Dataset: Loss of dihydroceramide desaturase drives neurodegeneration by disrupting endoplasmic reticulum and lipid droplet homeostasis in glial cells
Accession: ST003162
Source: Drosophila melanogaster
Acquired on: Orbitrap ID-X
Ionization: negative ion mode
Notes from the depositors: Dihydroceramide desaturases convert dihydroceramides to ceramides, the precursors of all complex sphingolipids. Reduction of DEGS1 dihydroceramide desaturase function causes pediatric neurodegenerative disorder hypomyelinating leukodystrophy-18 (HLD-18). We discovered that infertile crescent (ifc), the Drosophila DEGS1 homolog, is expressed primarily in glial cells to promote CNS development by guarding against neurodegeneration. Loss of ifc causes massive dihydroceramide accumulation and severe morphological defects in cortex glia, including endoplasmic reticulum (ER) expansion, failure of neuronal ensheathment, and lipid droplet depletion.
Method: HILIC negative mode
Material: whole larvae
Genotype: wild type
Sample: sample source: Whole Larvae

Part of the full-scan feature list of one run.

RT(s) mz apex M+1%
73 714.509 3.2e4 -
73 82.030 2.8e4 -
73 222.044 2.7e4 -
73 438.262 2.1e4 -
73 133.006 2.0e4 -
73 114.936 1.9e4 -
73 163.017 1.7e4 -
73 150.056 1.6e4 -
73 105.046 1.3e4 -
73 346.162 1.3e4 -
73 167.035 7.4e4 -
73 319.133 3.1e4 -
73 148.040 2.9e4 -
73 192.034 2.0e4 -
73 422.232 1.9e4 -
73 716.525 1.5e4 -
73 142.041 1.4e4 -
73 137.024 1.4e4 -
73 146.025 1.3e4 -
73 107.050 1.3e4 -
73 190.051 1.9e5 10
73 115.040 1.4e5 -
73 254.698 1.1e5 -
73 217.119 1.0e5 -
73 556.324 9.3e4 30
73 178.087 7.7e4 -
73 580.326 6.5e4 37
73 92.025 6.3e4 -
73 213.124 6.0e4 -
73 173.488 5.2e4 -
73 133.051 4.8e4 -
73 840.002 4.7e4 84
73 157.052 3.7e4 -
73 583.343 3.0e4 -
73 344.035 2.3e4 -
73 202.065 2.3e4 -
73 176.039 2.1e4 -
73 487.650 2.1e4 -
73 385.140 1.7e4 -
73 112.040 1.7e4 -
73 204.088 1.4e4 -
74 554.308 1.4e5 30
74 437.214 1.4e5 -
74 117.056 1.3e5 -
74 187.109 1.2e5 -
74 393.059 1.2e5 14
74 556.326 1.1e5 26
74 130.051 9.6e4 -
74 243.081 8.3e4 -
74 357.088 7.8e4 -
74 355.096 7.7e4 -
74 146.082 7.3e4 -
74 400.220 6.6e4 -
74 244.130 6.0e4 -
74 160.061 6.0e4 -
74 528.296 5.1e4 29
74 201.088 4.4e4 -
74 208.098 4.2e4 -
74 221.093 4.1e4 -
74 258.146 3.9e4 -
74 252.088 3.6e4 -
74 192.067 3.5e4 -
74 222.077 3.5e4 -
74 145.051 3.4e4 -
74 388.172 3.4e4 -
74 267.147 3.3e4 -
74 342.566 2.6e4 -
74 407.221 2.5e4 -
74 201.113 2.3e4 -
74 203.104 2.3e4 -
74 101.024 2.1e4 -
74 74.991 2.0e4 -
74 251.104 2.0e4 -
74 500.658 2.0e4 -
74 486.642 1.9e4 -
74 86.025 1.8e4 -
74 409.237 1.7e4 -
74 173.093 1.7e4 -
74 315.023 1.6e4 -
74 179.035 1.4e4 -
74 129.019 1.3e4 -
74 316.121 6.7e4 -
74 71.014 3.8e4 -
74 747.675 2.2e4 77
74 217.083 2.1e4 -
74 78.959 2.1e4 -
74 315.124 1.8e4 -
74 454.323 1.6e4 -
74 686.144 1.3e4 -
75 231.006 4.7e4 -
75 135.027 1.9e4 -
75 313.099 1.6e4 -
75 221.012 4.8e4 -
75 455.319 3.5e4 38
75 181.051 2.2e4 -
75 259.130 1.5e4 -
76 292.100 3.9e4 -
76 115.021 1.9e4 -
76 712.495 1.5e4 -
76 171.066 2.1e4 -
